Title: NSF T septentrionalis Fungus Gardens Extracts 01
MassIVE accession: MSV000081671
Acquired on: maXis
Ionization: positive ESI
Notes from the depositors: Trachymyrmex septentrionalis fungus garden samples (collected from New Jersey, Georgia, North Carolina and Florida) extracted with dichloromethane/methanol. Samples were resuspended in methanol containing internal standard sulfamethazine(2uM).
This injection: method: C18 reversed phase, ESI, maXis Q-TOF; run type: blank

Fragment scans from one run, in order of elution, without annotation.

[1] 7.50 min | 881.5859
Intense, over 50%: 291.0726 | Moderate, 15 to 50%: 184.0377; 248.0316; 249.0610; 266.0430; 284.0522; 309.0866; 327.0948 | Faint, up to 15%: 188.1079; 193.0955; 206.0228; 249.0322; 250.0656; 267.0446; 273.0652; 274.0616; 282.2777; 310.1686; 328.0981; 341.1099; 478.0365; 523.4714; 565.4809; 723.5541; 725.4539; 843.8950; 867.9207; 877.7642

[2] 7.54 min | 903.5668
Intense, over 50%: 349.0740; 903.5667 | Moderate, 15 to 50%: 283.0205; 306.0403; 322.2291; 325.2738; 327.2884; 350.0779; 364.7254; 468.1153; 497.2020; 524.4689; 546.6760; 576.4901; 577.5190; 586.1419; 587.1360; 722.4529; 735.0103; 757.3069; 860.5248; 861.5234; 861.5712; 862.5200 | Faint, up to 15%: 311.2514; 369.1744; 681.2991; 848.5359

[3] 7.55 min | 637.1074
Intense, over 50%: 637.1047 | Moderate, 15 to 50%: 227.0549; 361.0320 | Faint, up to 15%: 187.0802; 215.1212; 223.0643; 253.2368; 268.1944; 305.0249; 311.2496; 319.2173; 346.9687; 349.2908; 357.3055; 375.2804; 387.3165; 399.2107; 400.1775; 400.9788; 408.8384; 417.0390; 463.2441; 478.4595; 504.9840; 551.5524; 620.0776; 620.1105; 633.4978

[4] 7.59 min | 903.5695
Intense, over 50%: 903.5608 | Moderate, 15 to 50%: 306.0394; 325.2796; 325.9161; 337.0956; 349.0777; 350.0836; 523.4628; 575.4953; 780.5460; 860.5328; 861.5396; 869.5190 | Faint, up to 15%: 339.3092; 492.5767; 494.1755; 541.2454; 593.1840; 607.5935; 633.0883; 664.3014; 700.4556; 716.4452; 793.7933; 846.4851; 861.5848; 865.4014; 868.4885

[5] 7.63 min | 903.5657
Intense, over 50%: 306.0313; 349.0765; 903.5690 | Moderate, 15 to 50%: 325.2749; 363.9414; 390.3037; 575.5065; 594.1771; 644.4479; 656.8627; 690.8881; 750.0986; 781.4542; 860.5300; 861.5226; 862.5137; 882.1634 | Faint, up to 15%: 205.1991; 235.1359; 307.0314; 375.1306; 523.4916; 559.1141; 604.2903; 667.0378; 721.3986; 768.3506; 846.5042

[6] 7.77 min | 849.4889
Intense, over 50%: 299.2575 | Moderate, 15 to 50%: 300.2607; 808.0027 | Faint, up to 15%: 184.0735; 194.1990; 225.9734; 239.0812; 266.0435; 337.2761; 356.2195; 424.8600; 443.0407; 523.4854; 534.1219; 545.1593; 564.4498; 612.7449; 667.4224; 719.4777; 722.4619; 726.6459; 734.4821; 738.2202; 792.7064; 809.0172; 832.4307; 847.5691; 849.4954

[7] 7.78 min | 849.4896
Intense, over 50%: 299.2593 | Moderate, 15 to 50%: 807.9904 | Faint, up to 15%: 184.0734; 185.9907; 207.9796; 277.9270; 300.2618; 309.0102; 352.2850; 379.2379; 473.2734; 498.1406; 523.3008; 526.1989; 538.7280; 563.5169; 565.9428; 575.5073; 591.2704; 655.4556; 683.1854; 745.4174; 760.4867; 808.0685; 808.9875; 809.0239; 828.4921; 834.4666

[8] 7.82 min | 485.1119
Intense, over 50%: 225.0431; 301.0606; 485.1076 | Moderate, 15 to 50%: 223.0633; 226.0432; 227.0461; 281.0511; 299.0593; 300.0638 | Faint, up to 15%: 191.0402; 205.0857; 228.0229; 228.0430; 229.0249; 231.0211; 245.0329; 247.0682; 256.9771; 268.9928; 278.9823; 283.0221; 288.0083; 343.0181; 357.0707; 358.0764; 394.6514; 447.2155; 453.1953

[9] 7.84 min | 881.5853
Intense, over 50%: 266.0426; 291.0727; 327.0952 | Moderate, 15 to 50%: 184.0382; 193.0983; 248.0302; 249.0643; 273.0617; 284.0539; 309.0863 | Faint, up to 15%: 168.0661; 194.1006; 206.0201; 225.0731; 231.0489; 232.0376; 249.0352; 250.0642; 267.0454; 268.2643; 282.2779; 292.0730; 310.0901; 311.0797; 328.0970; 537.4893; 708.4506

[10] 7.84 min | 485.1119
Intense, over 50%: 485.1124 | Moderate, 15 to 50%: 224.0681; 225.0578; 227.0430; 228.0414; 299.0592; 300.0639; 301.0575; 357.0654 | Faint, up to 15%: 207.0322; 213.9542; 223.0650; 226.0460; 226.0719; 229.0263; 229.0542; 250.9841; 268.9906; 283.0469; 284.0612; 285.0109; 285.0479; 288.0181; 302.0569; 303.0527; 305.0662; 326.1857; 337.9833

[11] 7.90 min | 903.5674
Intense, over 50%: 903.5676 | Moderate, 15 to 50%: 306.0344; 349.0764; 860.5154 | Faint, up to 15%: 257.9701; 270.0097; 307.0378; 309.0807; 312.1559; 325.2746; 350.0739; 396.2926; 568.8245; 577.4750; 578.4777; 661.9478; 663.2897; 677.3083; 760.2946; 780.5668; 781.5534; 790.4296; 791.4689; 842.5308; 861.5411; 862.5129; 862.5580; 901.0464

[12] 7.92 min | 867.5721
Intense, over 50%: 291.0747 | Moderate, 15 to 50%: 184.0345; 193.0969; 206.0217; 231.0535; 248.0334; 249.0625; 266.0425; 273.0634; 284.0483; 309.0864; 327.0980 | Faint, up to 15%: 232.0364; 233.0475; 292.0765; 294.0867; 310.0978; 336.9749; 370.7153; 452.6561; 523.4750; 554.0171; 573.2234; 586.2430; 680.0226; 712.4606; 807.4987; 864.0165

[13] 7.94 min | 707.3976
Intense, over 50%: 707.3980 | Faint, up to 15%: 180.0874; 184.0764; 194.9986; 210.9975; 235.2351; 236.1173; 253.1361; 288.1076; 289.1731; 299.2622; 314.2673; 339.1446; 359.0308; 375.1874; 388.2756; 392.2441; 411.3649; 427.3722; 432.2470; 437.3624; 463.5145; 466.2250; 467.2344; 510.4557; 519.2691; 589.5304; 595.4560

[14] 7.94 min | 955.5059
Intense, over 50%: 919.5344; 920.5598 | Moderate, 15 to 50%: 204.0802; 405.1572; 600.6242; 663.2840; 664.3022; 681.5673; 925.5681 | Faint, up to 15%: 221.0856; 239.1979; 293.0870; 354.2760; 364.0325; 380.9405; 381.0271; 384.0473; 466.3038; 473.2012; 521.7988; 579.1829; 587.5068; 626.8478; 780.5595; 794.5249; 796.4690; 939.4808; 953.6248

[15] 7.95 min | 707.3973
Intense, over 50%: 707.3925 | Moderate, 15 to 50%: 183.0847; 195.0094; 204.0911; 219.1059; 263.2693; 276.1900; 400.9799; 415.0335; 516.2712; 524.7512 | Faint, up to 15%: 180.1108; 185.1365; 341.0215; 416.0362; 420.2180; 437.1982; 444.2693; 535.4691; 536.4685; 563.5143; 574.5126; 621.2474; 650.5963; 654.5128; 654.5658; 688.5032; 691.5289

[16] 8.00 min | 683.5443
Intense, over 50%: 353.2646 | Moderate, 15 to 50%: 354.2683; 524.4726; 525.4776 | Faint, up to 15%: 221.0761; 225.2275; 266.1675; 267.0594; 282.2754; 283.2473; 298.2764; 299.2590; 301.2999; 351.3117; 353.9484; 387.1916; 438.2048; 509.4557; 510.4544; 523.4775; 526.4766; 527.4755; 545.4529; 609.1541; 621.9416; 624.5273; 643.4365; 680.4667

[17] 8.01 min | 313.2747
Intense, over 50%: 225.0424; 265.0172; 266.9986; 283.0305; 299.0653 | Moderate, 15 to 50%: 227.0247; 248.9904; 281.0493; 284.0268; 285.0264; 300.0630 | Faint, up to 15%: 207.0289; 223.0244; 229.2349; 249.9960; 250.9929; 252.1204; 266.0190; 267.7233; 267.9975; 268.9637; 268.9963; 281.9501; 282.0507; 286.0150; 293.1742; 301.0545

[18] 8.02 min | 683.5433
Intense, over 50%: 353.2653; 525.4796 | Moderate, 15 to 50%: 290.9326; 307.9647; 333.2937; 509.4631; 523.4674; 524.4776; 525.3979; 539.4971 | Faint, up to 15%: 178.0135; 245.2401; 315.1880; 350.2778; 354.2796; 355.0879; 401.1895; 419.2329; 507.8524; 527.5051; 540.4902; 551.3157; 573.1858; 585.4940; 598.4564; 664.5458; 680.5312; 683.5340

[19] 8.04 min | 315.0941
Intense, over 50%: 225.0419; 265.0262; 267.0008; 283.0326; 284.0298 | Moderate, 15 to 50%: 229.0026; 248.9895; 268.0007; 281.0517; 285.0275; 299.0609; 300.0648 | Faint, up to 15%: 190.9959; 194.9972; 200.0905; 208.0352; 221.0135; 227.0344; 237.1496; 249.9842; 264.9802; 266.0234; 268.9947; 270.9947; 282.0518; 284.0981; 301.0617; 308.9115

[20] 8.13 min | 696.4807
Intense, over 50%: 299.2570; 523.4661; 524.4823 | Moderate, 15 to 50%: 199.1504; 329.1201; 345.1797; 416.2740; 545.4589; 577.5140; 578.5328; 579.3625; 598.4856; 599.5070; 693.6772 | Faint, up to 15%: 285.1878; 285.2364; 331.1854; 368.2281; 372.1487; 375.0826; 409.3844; 422.3982; 509.2603; 509.4633; 563.4990; 677.2983; 678.0638; 694.4690

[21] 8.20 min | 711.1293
Intense, over 50%: 711.1287 | Moderate, 15 to 50%: 417.0311; 571.4672; 708.4506 | Faint, up to 15%: 203.1817; 207.1816; 224.0623; 282.0465; 299.2618; 301.0487; 303.0381; 308.2939; 346.9790; 356.0704; 361.0367; 363.6626; 378.0419; 386.0658; 415.0559; 427.3114; 432.2100; 433.3206; 523.4701; 524.4689; 524.4838; 590.5257; 659.5499; 708.5290

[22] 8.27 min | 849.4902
Intense, over 50%: 299.2604 | Moderate, 15 to 50%: 300.2618; 808.0043 | Faint, up to 15%: 198.9759; 274.8949; 283.2599; 295.2055; 312.2914; 326.8771; 359.0947; 365.0386; 477.2998; 543.9523; 589.5190; 615.1411; 624.9859; 643.4417; 694.4597; 714.4681; 734.5202; 736.4983; 755.4670; 760.5944; 787.5334; 807.9027; 808.9941; 846.5278; 847.6794

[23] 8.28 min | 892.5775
Intense, over 50%: 309.0923; 327.0916; 341.1121 | Moderate, 15 to 50%: 249.0632; 273.0555; 283.2607; 284.0583; 323.1021; 324.0961; 328.0923; 349.0770; 421.3054; 464.3653; 515.2489; 563.5132; 564.5085; 584.3148; 597.8806; 768.5546; 824.4741; 846.5055; 881.1562; 888.5636; 889.5534; 890.5559 | Faint, up to 15%: 687.4606; 860.8424; 882.6041

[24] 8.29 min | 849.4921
Intense, over 50%: 299.2571 | Moderate, 15 to 50%: 300.2620; 807.9999 | Faint, up to 15%: 175.1518; 224.9758; 246.1798; 265.1515; 275.9647; 309.0088; 313.2809; 430.8522; 442.9953; 483.2685; 516.1965; 563.1766; 573.4781; 589.5120; 592.4985; 595.5000; 636.3660; 647.4335; 663.2826; 700.4127; 768.4525; 791.7593; 800.9612; 847.5100; 847.5566

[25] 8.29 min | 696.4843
Intense, over 50%: 523.4711 | Moderate, 15 to 50%: 299.2598; 524.4809 | Faint, up to 15%: 225.2194; 237.1204; 240.2388; 295.1647; 300.2595; 308.9407; 314.0593; 333.0324; 333.1512; 378.2508; 385.3141; 398.2336; 433.2433; 509.4456; 510.4595; 537.4908; 545.4533; 573.4901; 575.5076; 599.5070; 639.4199; 657.3715; 676.6111; 676.9884; 696.4845

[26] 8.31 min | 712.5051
Intense, over 50%: 523.4741; 575.5045 | Moderate, 15 to 50%: 299.2588; 433.2295; 475.6735; 524.4847; 709.4511; 709.5430; 710.5330 | Faint, up to 15%: 237.2271; 251.2345; 300.2560; 328.2744; 342.2500; 351.2552; 361.0228; 386.2153; 444.2627; 467.2325; 481.3241; 538.4894; 557.4440; 576.5094; 596.4623; 620.2930; 669.4602; 695.9130; 708.5803

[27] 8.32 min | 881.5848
Intense, over 50%: 284.0522; 291.0744; 309.0843; 327.0951 | Moderate, 15 to 50%: 184.0370; 193.0979; 206.0204; 248.0321; 249.0632; 266.0430; 273.0630 | Faint, up to 15%: 168.0658; 185.0401; 186.0757; 194.0997; 231.0526; 232.0392; 250.0658; 267.0424; 274.0703; 285.0551; 292.0770; 293.0783; 310.0937; 311.0845; 328.0951

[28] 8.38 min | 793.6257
Intense, over 50%: 250.1770 | Moderate, 15 to 50%: 256.9593; 266.1712; 340.2887; 523.4639; 603.5349 | Faint, up to 15%: 202.1887; 236.1669; 242.1369; 251.1855; 307.1622; 335.2646; 362.3095; 378.1862; 406.2979; 409.3012; 439.2141; 451.2012; 567.3091; 577.4722; 604.5369; 617.5308; 621.2390; 627.3862; 678.3393; 734.4693; 755.4705; 791.5306

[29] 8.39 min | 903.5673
Intense, over 50%: 306.0349; 903.5674 | Moderate, 15 to 50%: 349.0766; 860.5255; 861.5294 | Faint, up to 15%: 288.0253; 289.0276; 307.0373; 313.0539; 325.2964; 331.0717; 337.0912; 350.0761; 351.0953; 381.0241; 408.2112; 566.2648; 577.4802; 604.2769; 720.7197; 722.4570; 726.4456; 762.4734; 780.5605; 781.5566; 782.5588; 842.5365; 862.5309

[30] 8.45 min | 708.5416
Intense, over 50%: 523.4818; 708.5432 | Moderate, 15 to 50%: 180.0918; 189.1248; 352.2409; 415.2260; 690.5276; 691.5282 | Faint, up to 15%: 184.0728; 222.0978; 264.2413; 280.2654; 314.2825; 376.2478; 391.3240; 411.3043; 416.2747; 416.8467; 418.1325; 466.1003; 550.5190; 552.4871; 588.0486; 675.3400; 705.4368; 706.4761; 706.5893; 706.6388

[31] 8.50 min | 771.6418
Intense, over 50%: 195.0026 | Moderate, 15 to 50%: 184.0790; 206.0737; 324.3133; 353.3116; 463.2104; 603.5236; 631.6335; 715.5522 | Faint, up to 15%: 367.2368; 381.3372; 411.3648; 451.1318; 476.3845; 488.1191; 523.4805; 539.4830; 563.5103; 598.5009; 603.5964; 632.5590; 632.6569; 708.4805; 709.6650; 717.5044; 731.3890; 750.5269; 767.4366

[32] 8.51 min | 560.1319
Intense, over 50%: 560.1300 | Moderate, 15 to 50%: 225.0606; 227.0452; 301.0562 | Faint, up to 15%: 208.0331; 223.0658; 226.0449; 228.0349; 229.0184; 232.0359; 249.1525; 257.1612; 269.0001; 270.9762; 271.1111; 282.0478; 285.0385; 287.0081; 288.0052; 300.0615; 302.0628; 303.0773; 356.0694; 357.0641; 358.0741; 359.0650; 376.0760; 396.3942

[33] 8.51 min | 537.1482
Intense, over 50%: 285.0104; 355.0704 | Moderate, 15 to 50%: 223.0671; 225.0431; 266.9978; 268.9795; 281.0515; 286.0068; 299.0598; 300.0641; 303.0171; 356.0729 | Faint, up to 15%: 207.0326; 226.0487; 227.0323; 267.9977; 269.9792; 270.9700; 283.0287; 286.0659; 287.0050; 301.0579; 341.0145; 357.0718; 359.0232; 371.0950; 373.0780; 535.2789

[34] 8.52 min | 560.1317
Intense, over 50%: 560.1310 | Moderate, 15 to 50%: 358.0694 | Faint, up to 15%: 199.9353; 207.0300; 223.0656; 224.0623; 225.0571; 227.0387; 228.0372; 229.0264; 266.9958; 268.9911; 270.9862; 281.0464; 282.0605; 285.0015; 286.0094; 287.0049; 288.0036; 299.0525; 300.0628; 301.0600; 302.0625; 304.0185; 356.0668; 357.0721; 359.0648; 375.0844

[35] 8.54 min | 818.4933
Intense, over 50%: 523.4677 | Moderate, 15 to 50%: 524.4734 | Faint, up to 15%: 195.0029; 198.0521; 237.0947; 257.0774; 270.2677; 278.1202; 299.9787; 379.2508; 432.9886; 524.3161; 525.4882; 537.4777; 554.0098; 575.5177; 602.4708; 616.5394; 631.5720; 662.5161; 697.4219; 698.1900; 699.3444; 722.4590; 732.4725; 746.5834; 754.6087; 762.5180

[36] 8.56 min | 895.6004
Intense, over 50%: 284.0559; 323.0988; 341.1101; 893.7687 | Moderate, 15 to 50%: 199.0507; 206.0341; 207.1187; 231.0660; 248.0301; 266.0488; 273.0749; 291.0750; 291.2159; 321.1113; 325.1047; 349.0116; 349.1984; 412.3653; 423.1931; 515.2302; 604.5314; 722.4725; 765.3239; 833.7373; 874.8243; 877.7712; 892.8067; 893.4362

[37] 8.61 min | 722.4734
Intense, over 50%: 722.4635 | Moderate, 15 to 50%: 301.2057; 415.2329; 577.5193 | Faint, up to 15%: 196.0064; 299.2481; 308.2234; 320.3029; 393.3519; 401.2061; 413.3457; 414.3513; 438.3058; 464.3679; 525.4849; 538.4985; 551.5007; 553.2415; 563.5165; 575.5109; 578.5203; 600.5094; 603.5419; 672.9483; 673.4762; 683.4999; 714.9407; 719.9780

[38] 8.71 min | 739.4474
Intense, over 50%: 739.4453 | Moderate, 15 to 50%: 575.5132; 599.5158 | Faint, up to 15%: 185.1325; 198.9753; 199.0757; 239.0534; 258.0617; 265.2528; 291.1586; 311.2826; 328.1234; 384.1115; 397.0054; 399.3512; 413.3664; 424.3254; 426.3643; 428.2653; 441.2458; 549.5122; 552.5182; 574.4193; 597.4977; 639.5703; 640.5658; 705.4882; 736.4026

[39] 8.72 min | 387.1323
Intense, over 50%: 299.0601 | Moderate, 15 to 50%: 281.0519 | Faint, up to 15%: 209.0073; 225.0373; 225.8601; 229.1080; 229.1505; 233.9694; 235.0947; 242.1562; 256.9751; 259.9872; 266.0137; 267.0076; 274.9833; 282.0461; 283.0326; 285.0255; 299.1221; 300.0601; 301.0616; 301.1743; 302.0599; 306.1697; 327.1478; 384.3261; 385.3365

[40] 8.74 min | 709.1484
Intense, over 50%: 523.4703; 709.1461 | Moderate, 15 to 50%: 223.0677; 225.0479; 227.0372; 268.9738; 299.2603; 355.0639; 357.0726; 402.2083; 524.4745 | Faint, up to 15%: 180.1468; 224.0588; 226.0507; 285.0112; 299.0595; 301.0608; 350.2147; 362.0217; 392.2453; 453.3268; 549.3753; 612.4944; 618.9109; 705.4486; 706.6093; 707.4559; 707.5895

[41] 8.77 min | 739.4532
Intense, over 50%: 739.4462 | Moderate, 15 to 50%: 198.9715; 239.2328; 415.3372 | Faint, up to 15%: 210.1121; 239.0607; 251.2005; 257.0629; 285.1812; 288.2020; 375.9328; 384.0455; 411.3989; 458.2498; 467.3627; 484.3071; 549.3613; 549.4977; 550.4825; 563.5077; 572.3947; 575.5045; 577.5024; 597.4763; 598.4901; 638.9305; 702.4413; 736.5717

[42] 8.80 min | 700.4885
Intense, over 50%: 355.0698; 509.4606; 523.4708; 537.4901; 559.4610; 643.4197 | Moderate, 15 to 50%: 281.0500; 299.0586; 299.2655; 359.0381; 395.2760; 401.2051; 419.2204; 420.2243; 429.0862; 524.4724; 525.4678; 538.4923; 539.4448; 539.5015; 545.4661; 546.4611; 560.4789; 599.4951; 603.5382; 644.4318; 657.4414; 700.4959

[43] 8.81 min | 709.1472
Intense, over 50%: 523.4678; 709.1480 | Moderate, 15 to 50%: 357.0614 | Faint, up to 15%: 185.9880; 225.0558; 227.0441; 262.2549; 282.2834; 295.2908; 299.2575; 337.1270; 339.0545; 343.0171; 344.0110; 355.0698; 356.0687; 358.0652; 359.0308; 360.0465; 373.0776; 524.4673; 535.4729; 536.4663; 564.4941; 593.4846; 669.4310; 707.4020; 707.5255

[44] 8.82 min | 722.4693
Intense, over 50%: 722.4656 | Moderate, 15 to 50%: 184.0755; 191.1763; 257.0783; 267.2649; 279.1073; 295.2195; 313.2764; 314.2783; 325.2679; 337.0997; 349.2451; 394.3553; 413.3465; 414.3387; 509.3098; 526.1363; 535.4647; 577.5172; 580.7008; 603.5318; 625.5355 | Faint, up to 15%: 239.2320; 313.0959; 397.3807; 586.5129; 660.3279; 720.6070

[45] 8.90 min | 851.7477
Intense, over 50%: 808.0012 | Moderate, 15 to 50%: 299.2617; 575.5066; 723.4646; 808.9977; 851.7568 | Faint, up to 15%: 184.0733; 216.9815; 225.0448; 246.9621; 248.8636; 268.2597; 321.9673; 397.3367; 523.4803; 536.4860; 537.4891; 553.5243; 563.1044; 577.5095; 595.5014; 655.2004; 686.4690; 722.4568; 725.4360; 739.4348; 790.5255; 849.7650

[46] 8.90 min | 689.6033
Intense, over 50%: 537.4869; 549.4891 | Moderate, 15 to 50%: 538.4866; 550.4883; 689.6003 | Faint, up to 15%: 225.2218; 237.2169; 237.2520; 265.2616; 280.2556; 283.2057; 299.2616; 377.3025; 392.2407; 397.3694; 407.2922; 523.4835; 528.4241; 535.4678; 545.4556; 551.4930; 575.5116; 576.5110; 591.5378; 645.4471; 670.5713; 672.4219; 687.4831

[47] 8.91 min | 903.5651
Intense, over 50%: 306.0347; 349.0798; 903.5710 | Moderate, 15 to 50%: 860.5334; 861.5319; 862.5421 | Faint, up to 15%: 184.0741; 203.1050; 270.0284; 288.0226; 290.9488; 299.2648; 300.0981; 307.0325; 319.8409; 343.2066; 344.1968; 406.3497; 577.4735; 672.5405; 722.4534; 739.4449; 753.4834; 780.5558; 781.5445; 781.5883; 843.0861; 883.7469

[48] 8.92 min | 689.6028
Intense, over 50%: 537.4851; 549.4856 | Moderate, 15 to 50%: 538.4985; 550.4863; 689.6115 | Faint, up to 15%: 212.0512; 225.2229; 239.2355; 263.2385; 268.2782; 276.2403; 282.2802; 283.2892; 299.0684; 299.2571; 300.2752; 376.2436; 392.2505; 397.3376; 397.3844; 405.2503; 433.2393; 474.2830; 528.5124; 550.5437; 567.4290; 575.5018; 589.5150

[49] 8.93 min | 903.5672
Intense, over 50%: 903.5663 | Moderate, 15 to 50%: 184.0709; 306.0322; 349.0754; 860.5265; 861.5275 | Faint, up to 15%: 189.1272; 243.1816; 307.0491; 308.0392; 339.2912; 350.0685; 423.3661; 429.3816; 558.1859; 577.4827; 578.4888; 617.9017; 722.4950; 726.5165; 747.5052; 775.5114; 780.5522; 799.5352; 842.5397; 847.5521; 848.0585; 901.7871

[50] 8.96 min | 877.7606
Intense, over 50%: 193.0982; 248.0313; 249.0618; 266.0447; 284.0544; 291.0752; 309.0842 | Moderate, 15 to 50%: 168.0683; 184.0355; 206.0220; 273.0651; 292.0776; 310.0801; 327.0951; 596.5150; 817.7371; 877.7637 | Faint, up to 15%: 214.0536; 231.0555; 232.0367; 248.0662; 265.9280; 521.4534; 536.3882; 537.4832; 595.5201; 808.0131; 875.5159

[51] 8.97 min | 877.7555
Intense, over 50%: 248.0351; 291.0739; 309.0840; 327.0945 | Moderate, 15 to 50%: 184.0357; 193.0965; 249.0632; 266.0475; 273.0606; 284.0529; 722.4721; 877.7504 | Faint, up to 15%: 195.0954; 231.0576; 249.1511; 268.0118; 327.2863; 504.3364; 622.8514; 638.3975; 669.9280; 739.4543; 760.4657; 804.3732; 817.7424; 818.7521; 869.0499; 875.7534
